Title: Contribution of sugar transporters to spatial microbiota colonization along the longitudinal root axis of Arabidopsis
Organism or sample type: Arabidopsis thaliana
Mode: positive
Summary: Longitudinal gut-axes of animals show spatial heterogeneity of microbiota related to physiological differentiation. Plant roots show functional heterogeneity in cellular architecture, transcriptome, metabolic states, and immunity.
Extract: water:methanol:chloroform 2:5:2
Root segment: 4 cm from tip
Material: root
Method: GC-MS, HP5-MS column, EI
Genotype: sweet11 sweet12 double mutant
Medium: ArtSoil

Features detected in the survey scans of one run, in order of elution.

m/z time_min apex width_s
101.0 13.56 6.7e3 6
291.1 13.56 6.0e3 2
146.1 13.56 6.0e3 3
272.1 13.56 5.1e3 2
144.0 13.56 3.7e3 2
159.0 13.56 3.7e3 2
211.0 13.56 3.6e3 3
86.0 13.56 3.3e3 2
102.0 13.56 3.0e3 3
174.0 13.56 2.6e3 2
167.0 13.56 2.4e3 2
213.1 13.56 2.3e3 2
200.0 13.56 2.0e3 2
60.1 13.56 2.0e3 2
329.1 13.56 1.8e3 2
304.1 13.56 1.6e3 2
231.1 13.57 6.4e3 2
113.0 13.57 5.9e3 2
119.0 13.57 3.1e3 3
141.0 13.57 2.6e3 2
85.0 13.57 2.5e3 3
89.0 13.57 2.3e3 3
111.0 13.57 1.8e3 2
190.0 13.57 1.8e3 3
71.0 13.57 1.6e3 7
258.1 13.57 6.1e3 2
221.1 13.57 5.3e3 3
259.0 13.57 3.1e3 2
135.0 13.57 2.6e3 3
81.0 13.57 2.2e3 2
175.0 13.57 2.1e3 2
177.0 13.57 2.1e3 2
105.0 13.57 2.0e3 6
233.1 13.57 1.3e4 2
169.1 13.57 9.6e3 1
243.1 13.57 7.4e3 2
234.1 13.57 5.2e3 2
345.1 13.57 5.1e3 2
163.0 13.57 4.6e3 2
318.1 13.57 4.4e3 1
319.1 13.57 3.2e3 2
271.1 13.57 2.4e3 2
170.0 13.57 2.3e3 2
151.0 13.57 1.9e3 2
270.0 13.57 1.7e3 2
360.1 13.57 1.6e3 2
143.0 13.58 7.2e3 2
346.1 13.58 4.6e3 2
317.1 13.58 4.3e3 1
215.1 13.58 3.2e3 2
435.2 13.58 2.1e3 1
332.0 13.58 2.9e3 2
331.1 13.58 7.7e3 2
269.0 13.58 2.2e3 2
392.1 13.58 1.7e3 4
333.1 13.62 2.4e3 2
292.1 13.62 1.0e4 2
293.1 13.63 3.8e3 2
294.0 13.63 1.8e3 2
247.1 13.64 4.3e3 2
110.0 13.68 2.3e3 2
118.0 13.68 1.8e3 2
109.0 13.68 1.7e3 2
201.1 13.68 1.2e4 2
129.0 13.68 7.0e3 2
152.0 13.68 6.8e3 1
204.1 13.68 6.8e3 2
140.0 13.68 4.3e3 1
97.0 13.68 3.7e3 3
83.1 13.68 3.5e3 2
135.0 13.68 3.2e3 2
257.1 13.68 3.2e3 3
199.1 13.68 3.1e3 2
193.0 13.68 2.9e3 2
183.0 13.68 2.8e3 1
93.0 13.68 2.6e3 2
185.0 13.68 2.5e3 2
116.0 13.68 2.5e3 2
205.0 13.68 2.3e3 2
151.0 13.68 2.3e3 2
209.0 13.68 2.1e3 3
153.0 13.68 1.9e3 2
124.0 13.68 1.8e3 2
214.1 13.68 1.8e3 2
221.1 13.69 1.5e4 2
251.1 13.69 9.7e3 2
103.0 13.69 9.5e3 2
117.0 13.69 8.2e3 2
104.0 13.69 3.8e3 2
310.1 13.69 3.6e3 1
111.0 13.69 2.9e3 2
67.0 13.69 2.6e3 2
150.0 13.69 2.1e3 2
81.0 13.69 2.1e3 2
178.0 13.69 2.1e3 1
273.1 13.69 1.9e3 2
105.0 13.69 1.8e3 3
125.0 13.69 1.7e3 2
177.0 13.69 1.6e3 2
145.0 13.69 1.6e3 3
220.0 13.69 1.6e3 2
312.0 13.70 2.9e3 2
188.0 13.70 2.1e3 3
237.0 13.70 1.7e3 2
299.0 13.70 2.3e3 3
146.1 13.71 1.8e3 2
211.0 13.72 1.7e3 2
314.1 13.73 5.8e3 2
239.1 13.73 2.0e3 2
333.0 13.74 1.8e3 2
292.1 13.75 8.2e3 2
74.1 13.75 2.6e3 1
305.1 13.75 1.9e3 2
307.1 13.75 2.2e3 2
118.0 13.80 2.1e3 2
204.0 13.80 2.0e3 2
62.9 13.82 1.5e3 3
107.0 13.82 6.1e3 2
91.1 13.82 1.3e4 2
94.0 13.82 7.5e3 2
65.0 13.82 7.0e3 2
103.0 13.82 6.2e3 3
93.0 13.83 1.0e4 2
119.0 13.83 4.8e3 2
92.0 13.83 2.7e3 2
115.0 13.83 2.3e3 3
307.0 13.84 1.8e3 2
116.0 13.84 2.3e3 3
218.0 13.84 2.4e3 2
219.0 13.84 2.0e3 2
334.2 13.85 1.2e4 2
128.1 13.85 7.7e3 2
244.1 13.85 6.8e3 2
392.2 13.85 9.0e3 3
302.1 13.85 7.0e3 3
258.1 13.85 3.7e3 2
172.1 13.85 3.4e3 2
154.0 13.85 1.9e3 3
156.0 13.85 1.7e3 3
276.1 13.85 3.9e3 3
227.1 13.85 1.9e3 3
89.0 13.86 2.3e3 5
350.1 13.86 2.5e3 1
206.1 13.87 2.6e3 3
72.1 13.87 2.3e3 4
255.0 13.87 1.8e3 3
189.0 13.87 2.8e3 5
205.1 13.88 7.1e3 3
117.0 13.88 5.0e3 3
87.0 13.88 3.0e3 2
145.0 13.89 4.6e3 2
249.0 13.89 4.3e3 2
279.0 13.89 4.3e3 2
399.0 13.89 4.2e3 2
414.0 13.89 2.6e3 2
252.9 13.89 2.4e3 3
192.0 13.89 2.4e3 2
444.9 13.89 2.3e3 2
473.0 13.89 2.3e3 2
163.0 13.89 2.1e3 3
323.0 13.89 1.9e3 2
280.0 13.89 1.8e3 2
457.0 13.89 1.7e3 2
327.0 13.89 1.1e4 2
415.0 13.89 9.3e3 2
133.0 13.89 8.6e3 5
191.0 13.89 7.5e3 2
265.0 13.89 7.0e3 2
489.1 13.89 6.8e3 2
326.0 13.89 6.0e3 2
477.0 13.89 5.4e3 2
461.0 13.89 5.3e3 2
385.0 13.89 5.2e3 2
413.1 13.89 5.1e3 2
339.0 13.89 5.0e3 2
250.9 13.89 3.9e3 2
386.9 13.89 3.5e3 2
310.9 13.89 2.2e3 2
193.0 13.89 4.6e3 2
382.9 13.89 2.5e3 2
491.1 13.89 2.2e3 2
146.0 13.91 2.0e3 3
246.1 13.92 4.2e3 1
230.1 13.92 1.9e3 2
315.0 13.92 1.6e3 2
270.1 13.93 2.7e3 2
305.1 13.93 2.6e3 2
227.0 13.93 2.0e3 2
255.0 13.93 1.7e3 2
299.0 13.93 2.9e3 2
102.0 13.93 1.5e3 2
392.1 13.95 1.7e3 2
193.0 13.96 2.5e3 2
205.1 13.97 5.7e3 2
206.1 13.97 2.3e3 2
191.1 13.97 1.1e4 2
217.1 13.97 6.6e3 5
218.0 13.98 2.2e3 5
142.0 13.98 1.7e3 4
146.0 13.99 2.1e3 1
